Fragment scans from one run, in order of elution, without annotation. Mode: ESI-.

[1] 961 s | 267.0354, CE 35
86.943 <4>
132.990 <100>
148.867 <3>
160.924 <12>
178.864 <2>
207.124 <6>
221.049 <42>

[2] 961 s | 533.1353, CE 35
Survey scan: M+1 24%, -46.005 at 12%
191.180 <100>
237.021 <2>
307.010 <9>
323.137 <16>
342.960 <5>
403.983 <5>
429.393 <5>
460.849 <3>

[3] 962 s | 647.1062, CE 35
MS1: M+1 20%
263.121 <5>
265.206 <10>
283.139 <3>
305.117 <9>
329.238 <4>
397.187 <12>
415.293 <21>
495.143 <3>
513.070 <7>
514.101 <8>
529.370 <3>
555.230 <9>
556.955 <4>
573.392 <5>
586.286 <15>
587.321 <88>
605.377 <100>
615.255 <52>

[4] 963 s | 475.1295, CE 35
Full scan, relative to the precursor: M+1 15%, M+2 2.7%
133.041 <12>
134.025 <13>
191.147 <15>
192.011 <10>
272.326 <14>
294.279 <8>
334.063 <8>
341.046 <17>
342.270 <4>
360.111 <5>
369.809 <10>
372.243 <11>
377.991 <28>
389.161 <63>
405.407 <20>
431.870 <11>
439.254 <24>
457.721 <100>

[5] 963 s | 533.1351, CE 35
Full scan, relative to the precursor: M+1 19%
191.171 <100>
247.162 <4>
341.034 <13>
359.416 <5>
371.333 <5>
372.316 <6>
399.037 <27>
435.269 <5>
514.950 <4>

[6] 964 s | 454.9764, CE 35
320.373 <3>
321.068 <100>
383.136 <5>

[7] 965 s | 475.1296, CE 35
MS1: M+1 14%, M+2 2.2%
133.017 <100>
236.089 <10>
252.902 <11>
269.142 <13>
272.248 <5>
280.969 <6>
282.751 <6>
299.182 <5>
310.952 <10>
329.113 <16>
357.224 <21>
358.720 <11>
370.897 <19>
385.367 <15>
413.222 <12>
429.206 <24>
431.064 <23>
457.039 <36>

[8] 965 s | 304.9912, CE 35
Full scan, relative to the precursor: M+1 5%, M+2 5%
115.047 <6>
132.907 <100>

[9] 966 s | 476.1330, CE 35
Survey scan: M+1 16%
133.027 <16>
260.267 <14>
300.217 <17>
315.858 <14>
342.261 <77>
343.886 <19>
378.127 <86>
384.035 <27>
389.143 <100>
416.887 <15>
430.084 <31>
431.917 <12>
457.886 <46>

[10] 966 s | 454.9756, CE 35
321.043 <100>
383.091 <8>
411.018 <3>

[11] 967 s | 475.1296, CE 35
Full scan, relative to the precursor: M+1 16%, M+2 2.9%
132.909 <100>
221.105 <5>
298.951 <7>
303.064 <18>
327.370 <3>
332.975 <3>
358.995 <23>
369.317 <15>
370.924 <7>
390.973 <15>
413.232 <16>
414.900 <11>
428.091 <2>
430.714 <22>
439.464 <6>
457.060 <4>

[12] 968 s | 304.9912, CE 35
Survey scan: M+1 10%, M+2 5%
115.004 <8>
132.946 <100>

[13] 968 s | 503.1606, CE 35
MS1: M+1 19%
160.022 <32>
194.223 <19>
225.053 <22>
289.083 <16>
327.032 <93>
331.220 <58>
341.919 <21>
368.750 <100>
369.403 <16>
371.137 <32>
387.042 <29>
405.061 <21>
429.119 <15>
458.684 <52>
459.302 <28>
460.083 <49>
480.063 <58>
485.263 <44>

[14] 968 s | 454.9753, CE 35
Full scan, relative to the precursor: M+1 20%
321.012 <100>

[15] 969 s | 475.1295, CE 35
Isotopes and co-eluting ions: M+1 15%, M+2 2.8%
132.975 <100>
302.801 <18>
340.731 <4>
347.115 <15>
355.173 <14>
413.432 <8>
429.290 <14>
430.253 <11>
431.078 <7>
439.241 <21>
457.129 <23>

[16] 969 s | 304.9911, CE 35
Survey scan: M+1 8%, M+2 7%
114.917 <7>
132.932 <100>

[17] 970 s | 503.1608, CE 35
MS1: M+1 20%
221.116 <6>
327.031 <100>
330.983 <7>
368.991 <63>
386.910 <5>
405.360 <4>
485.020 <16>

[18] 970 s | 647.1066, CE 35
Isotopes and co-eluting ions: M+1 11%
247.245 <4>
265.139 <13>
283.162 <6>
304.939 <10>
381.140 <5>
397.252 <10>
415.208 <25>
419.350 <9>
511.293 <5>
513.013 <10>
514.411 <4>
529.402 <6>
555.230 <7>
568.274 <6>
573.424 <7>
587.309 <92>
605.267 <100>
615.310 <28>

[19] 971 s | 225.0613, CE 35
180.997 <100>

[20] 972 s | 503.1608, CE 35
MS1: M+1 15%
159.947 <2>
255.183 <5>
288.973 <29>
311.137 <10>
321.259 <7>
323.212 <8>
326.999 <100>
331.150 <45>
340.958 <14>
366.814 <7>
369.081 <68>
370.967 <12>
372.291 <10>
441.160 <8>
458.832 <11>
485.055 <8>

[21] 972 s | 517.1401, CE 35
174.938 <6>
286.974 <18>
324.959 <12>
345.153 <12>
382.845 <100>
401.239 <11>
429.933 <6>
457.416 <21>
473.143 <3>
475.515 <24>
499.005 <13>

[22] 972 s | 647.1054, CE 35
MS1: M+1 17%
245.045 <12>
265.307 <12>
305.104 <18>
379.180 <7>
397.216 <38>
415.228 <49>
471.189 <10>
500.180 <6>
514.475 <11>
529.061 <9>
555.353 <18>
568.219 <6>
569.240 <6>
573.306 <11>
586.208 <12>
587.287 <100>
605.224 <100>
615.285 <65>

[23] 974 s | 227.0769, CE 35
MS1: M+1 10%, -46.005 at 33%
180.998 <100>

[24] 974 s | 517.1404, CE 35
382.077 <18>
382.890 <91>
401.383 <50>
419.040 <24>
452.951 <18>
456.901 <100>
473.023 <9>
486.809 <12>
494.663 <16>

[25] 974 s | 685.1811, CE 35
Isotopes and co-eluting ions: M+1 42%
216.984 <3>
303.050 <6>
321.193 <9>
343.092 <53>
345.018 <7>
362.916 <3>
521.241 <20>
539.186 <9>
581.330 <17>
625.250 <12>
667.255 <100>

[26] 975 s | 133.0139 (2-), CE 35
70.897 <3>
86.889 <3>
114.962 <100>

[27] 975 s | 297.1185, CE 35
88.943 <3>
180.961 <2>
251.065 <100>

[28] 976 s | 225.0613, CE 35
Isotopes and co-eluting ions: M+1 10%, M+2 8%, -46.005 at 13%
180.999 <100>

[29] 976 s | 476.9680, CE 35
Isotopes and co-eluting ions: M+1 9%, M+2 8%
304.980 <100>
342.985 <38>

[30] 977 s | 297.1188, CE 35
251.158 <100>
253.301 <3>

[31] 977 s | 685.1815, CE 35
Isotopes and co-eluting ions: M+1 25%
217.026 <4>
303.025 <5>
321.047 <7>
343.074 <37>
344.989 <3>
363.243 <4>
479.117 <2>
521.154 <19>
539.255 <12>
581.225 <17>
625.399 <13>
667.326 <100>

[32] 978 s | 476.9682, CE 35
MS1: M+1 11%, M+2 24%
305.077 <100>
343.044 <47>

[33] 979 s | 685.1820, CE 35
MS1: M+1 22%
303.223 <5>
321.139 <7>
343.014 <37>
345.021 <6>
362.965 <6>
437.231 <4>
513.125 <3>
521.149 <18>
539.059 <9>
550.891 <3>
581.296 <14>
625.195 <15>
667.199 <100>

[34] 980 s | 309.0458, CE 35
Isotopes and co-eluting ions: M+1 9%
114.977 <5>
132.932 <100>
175.029 <17>
291.062 <12>

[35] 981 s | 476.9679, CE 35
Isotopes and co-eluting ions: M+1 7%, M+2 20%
304.987 <100>
342.990 <40>
389.165 <3>
459.085 <3>

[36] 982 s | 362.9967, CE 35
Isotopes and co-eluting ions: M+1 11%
111.004 <4>
190.975 <100>
303.041 <9>
345.027 <2>

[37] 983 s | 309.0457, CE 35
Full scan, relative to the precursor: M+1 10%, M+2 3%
114.976 <6>
132.917 <100>
174.989 <16>
291.127 <11>

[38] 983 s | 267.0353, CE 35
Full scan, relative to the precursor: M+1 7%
133.079 <52>
178.111 <22>
194.070 <15>
195.054 <11>
207.254 <8>
220.968 <100>
223.123 <49>
224.146 <18>
239.152 <9>
241.277 <5>

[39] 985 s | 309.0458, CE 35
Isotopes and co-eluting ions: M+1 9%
114.926 <6>
132.907 <100>
175.070 <16>
291.058 <12>

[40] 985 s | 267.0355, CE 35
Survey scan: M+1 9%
114.871 <12>
125.036 <14>
132.871 <100>
159.158 <7>
161.030 <15>
167.092 <16>
175.169 <17>
179.118 <4>
183.019 <6>
193.178 <4>
207.031 <34>
210.989 <3>
221.042 <94>
223.266 <11>
239.098 <15>

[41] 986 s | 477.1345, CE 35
305.078 <100>
343.036 <29>

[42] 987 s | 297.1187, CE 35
89.067 <2>
119.082 <2>
251.122 <100>

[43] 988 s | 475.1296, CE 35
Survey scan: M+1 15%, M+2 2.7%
262.016 <12>
283.842 <6>
299.728 <26>
337.980 <5>
341.891 <52>
378.345 <10>
386.388 <10>
389.098 <100>
401.240 <15>
411.658 <9>
431.773 <20>
457.795 <50>

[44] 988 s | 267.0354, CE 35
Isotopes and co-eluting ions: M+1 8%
86.992 <7>
88.863 <5>
133.018 <88>
160.921 <6>
194.943 <3>
202.810 <27>
207.046 <17>
211.204 <27>
220.966 <100>
222.807 <26>
224.892 <4>
237.198 <12>
239.892 <10>
249.089 <22>

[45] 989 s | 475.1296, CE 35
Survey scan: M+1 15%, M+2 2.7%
304.995 <100>
343.022 <52>

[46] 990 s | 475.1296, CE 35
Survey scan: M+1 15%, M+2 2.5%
132.895 <100>
303.099 <79>
341.213 <10>
385.298 <8>
387.139 <5>
403.201 <11>
413.050 <12>
429.134 <26>
431.201 <29>

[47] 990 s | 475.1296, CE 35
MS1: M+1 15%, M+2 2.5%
134.049 <33>
191.023 <22>
292.044 <35>
299.361 <60>
309.968 <44>
334.026 <35>
341.970 <82>
388.256 <13>
389.170 <100>
396.280 <59>
415.940 <36>
431.184 <22>
432.532 <12>
457.527 <59>

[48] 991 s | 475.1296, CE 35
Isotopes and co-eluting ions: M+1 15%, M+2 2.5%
305.059 <100>
343.059 <46>

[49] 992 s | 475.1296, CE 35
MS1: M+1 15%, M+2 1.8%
132.952 <100>
191.117 <42>
269.171 <24>
269.890 <13>
300.260 <20>
313.363 <44>
329.055 <57>
341.136 <43>
359.913 <31>
371.154 <19>
411.251 <13>
414.715 <11>
428.892 <30>
432.083 <13>
443.441 <22>

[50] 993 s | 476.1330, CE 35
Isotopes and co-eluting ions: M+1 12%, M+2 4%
134.000 <22>
191.075 <49>
296.113 <70>
299.845 <38>
334.782 <52>
342.298 <25>
378.117 <100>
386.079 <34>
431.893 <22>
440.325 <53>
443.956 <43>

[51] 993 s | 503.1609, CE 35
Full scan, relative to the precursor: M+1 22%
190.951 <20>
217.804 <4>
289.055 <3>
327.030 <100>
341.347 <6>
367.134 <14>
369.053 <72>
405.270 <4>
413.055 <3>
485.227 <5>

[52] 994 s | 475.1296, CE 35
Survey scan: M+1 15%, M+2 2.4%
133.031 <100>
270.122 <22>
302.908 <24>
317.267 <18>
339.275 <26>
341.080 <25>
359.176 <25>
385.161 <34>
411.210 <24>
412.281 <32>
428.464 <32>
431.174 <53>

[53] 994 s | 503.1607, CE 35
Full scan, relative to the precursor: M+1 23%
221.167 <2>
252.102 <11>
289.084 <8>
327.018 <100>
328.973 <5>
331.199 <22>
341.292 <3>
357.942 <9>
368.986 <58>
413.056 <9>
419.932 <6>

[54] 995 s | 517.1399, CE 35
236.074 <39>
381.014 <15>
381.838 <13>
383.004 <100>
400.957 <38>
475.525 <19>

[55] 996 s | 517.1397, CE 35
174.894 <61>
339.005 <25>
343.386 <80>
345.128 <100>
369.374 <29>
370.185 <28>
383.109 <47>
475.299 <86>

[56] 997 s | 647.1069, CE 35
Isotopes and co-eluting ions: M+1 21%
203.093 <5>
265.110 <21>
283.181 <12>
305.034 <25>
379.264 <6>
397.228 <19>
415.157 <23>
493.226 <8>
513.119 <4>
514.347 <5>
529.328 <9>
555.346 <6>
573.214 <4>
585.270 <8>
586.347 <15>
587.326 <76>
605.338 <100>
615.264 <60>

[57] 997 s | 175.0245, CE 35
70.880 <8>
84.931 <4>
86.931 <3>
113.026 <7>
114.893 <100>
130.953 <3>

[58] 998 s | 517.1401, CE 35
173.205 <6>
175.087 <17>
291.125 <15>
292.811 <8>
343.261 <17>
345.148 <25>
369.186 <9>
370.339 <16>
380.984 <5>
382.973 <100>
395.372 <9>
397.229 <6>
400.997 <8>
402.338 <6>
455.035 <9>

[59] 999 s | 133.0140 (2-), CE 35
70.879 <3>
86.843 <3>
114.892 <100>

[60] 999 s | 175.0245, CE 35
70.963 <8>
84.899 <6>
100.986 <3>
112.998 <9>
114.941 <100>
126.934 <3>
130.952 <2>

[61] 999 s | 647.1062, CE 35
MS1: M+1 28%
220.985 <4>
265.105 <33>
283.178 <14>
305.098 <5>
317.120 <4>
379.365 <7>
397.269 <14>
415.328 <23>
439.436 <4>
512.982 <7>
555.193 <5>
569.300 <6>
573.050 <5>
587.183 <100>
597.043 <4>
605.330 <85>
615.200 <36>
629.288 <7>

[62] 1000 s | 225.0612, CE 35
181.037 <100>

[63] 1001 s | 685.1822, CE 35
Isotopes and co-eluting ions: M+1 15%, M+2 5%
303.010 <5>
321.174 <5>
343.042 <26>
345.004 <5>
363.170 <6>
521.125 <21>
539.121 <5>
581.297 <20>
625.164 <14>
667.213 <100>

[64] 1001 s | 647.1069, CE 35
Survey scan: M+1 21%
214.992 <5>
244.946 <5>
265.107 <28>
305.050 <16>
379.323 <6>
397.297 <23>
415.313 <21>
434.939 <5>
454.229 <7>
512.973 <6>
514.041 <8>
529.330 <10>
555.238 <26>
573.299 <10>
586.259 <23>
587.300 <60>
605.293 <100>
615.343 <36>

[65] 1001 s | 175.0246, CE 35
70.933 <7>
85.033 <3>
100.914 <3>
112.979 <7>
114.872 <100>
130.925 <4>

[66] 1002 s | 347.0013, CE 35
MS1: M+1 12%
114.841 <4>
132.937 <13>
175.039 <100>
190.984 <12>
329.102 <2>

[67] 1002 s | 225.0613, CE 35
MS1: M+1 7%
181.105 <100>

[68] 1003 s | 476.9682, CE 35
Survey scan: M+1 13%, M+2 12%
305.053 <100>
342.958 <36>
389.200 <3>
458.911 <3>

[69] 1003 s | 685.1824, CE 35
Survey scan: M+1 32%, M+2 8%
217.019 <2>
303.056 <4>
321.008 <3>
343.010 <26>
345.070 <6>
363.101 <4>
521.242 <15>
539.263 <11>
581.188 <21>
625.197 <14>
667.225 <100>

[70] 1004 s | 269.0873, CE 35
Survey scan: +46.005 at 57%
114.988 <4>
132.985 <62>
148.982 <3>
179.066 <2>
183.082 <3>
200.968 <4>
223.104 <100>
225.093 <8>
227.090 <2>

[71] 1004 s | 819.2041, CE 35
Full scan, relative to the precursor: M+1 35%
286.072 <10>
463.065 <5>
476.976 <27>
538.679 <4>
646.591 <6>
647.378 <100>
775.364 <6>
783.408 <4>
801.078 <3>

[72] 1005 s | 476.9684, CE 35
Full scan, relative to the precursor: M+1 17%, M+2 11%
305.072 <100>
343.050 <40>
389.114 <3>
458.391 <3>

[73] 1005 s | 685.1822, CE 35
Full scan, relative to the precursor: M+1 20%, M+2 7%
217.087 <2>
303.104 <4>
321.017 <7>
343.045 <23>
344.982 <6>
362.994 <4>
521.292 <17>
527.047 <2>
538.966 <4>
581.266 <20>
625.210 <16>
667.279 <100>

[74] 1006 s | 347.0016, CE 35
114.983 <4>
132.987 <16>
175.032 <100>
191.034 <9>

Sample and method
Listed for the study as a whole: Petroselinum crispum, blank sample
Acquired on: LTQ-FT (Thermo Fisher Scientific)
Sample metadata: treatment: cultivation shelf grown; cultivar: Paramount; organism: Petroselinum crispum
Study: LC-MS analysis of parsley
Accession: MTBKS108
